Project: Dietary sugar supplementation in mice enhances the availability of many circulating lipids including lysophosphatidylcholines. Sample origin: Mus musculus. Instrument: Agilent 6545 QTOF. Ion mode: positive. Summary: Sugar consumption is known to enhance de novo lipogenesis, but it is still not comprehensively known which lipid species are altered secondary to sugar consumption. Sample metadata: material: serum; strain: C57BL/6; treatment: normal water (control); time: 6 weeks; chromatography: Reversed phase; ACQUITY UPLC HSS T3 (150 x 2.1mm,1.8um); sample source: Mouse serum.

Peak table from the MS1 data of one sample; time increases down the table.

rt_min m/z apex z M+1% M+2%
24.16 733.6 9.3e2 - - -
24.16 896.8 4.0e2 - - -
24.16 980.9 3.3e2 - - -
24.17 1342.1 1.3e3 1 87 -
24.17 1015.9 3.7e2 - - -
24.18 916.8 1.4e3 1 67 28
24.18 1371.2 4.5e2 - - -
24.19 1573.4 6.3e2 1 85 -
24.19 529.4 3.0e2 - - -
24.21 283.3 7.6e2 - - -
24.21 241.2 6.2e2 - - -
24.22 313.3 1.7e3 - - -
24.22 271.2 9.8e2 - - -
24.22 255.2 8.9e2 - - -
24.22 306.3 8.1e2 - - -
24.22 731.6 5.4e2 - - -
24.22 732.7 4.3e2 - - -
24.22 300.3 4.3e2 - - -
24.22 173.1 9.9e2 - - -
24.22 327.3 6.9e2 - - -
24.22 275.3 5.0e2 - - -
24.22 303.2 4.9e2 - - -
24.22 286.3 4.2e2 - - -
24.23 207.2 1.8e3 1 21 -
24.23 159.1 1.6e3 - - -
24.23 299.3 1.2e3 - - -
24.23 529.5 5.6e2 - - -
24.23 761.7 5.2e2 - - -
24.23 301.3 4.0e2 - - -
24.24 834.8 1.5e3 1 56 -
24.24 150.1 1.3e3 - - -
24.24 860.8 1.2e3 1 69 -
24.24 191.2 9.4e2 - - -
24.24 1363.2 4.5e2 1 99 -
24.25 187.1 1.7e3 - - -
24.25 235.2 1.4e3 - - -
24.25 285.3 1.4e3 - - -
24.25 190.2 8.1e2 - - -
24.25 663.5 6.2e2 - - -
24.25 936.6 5.8e2 - - -
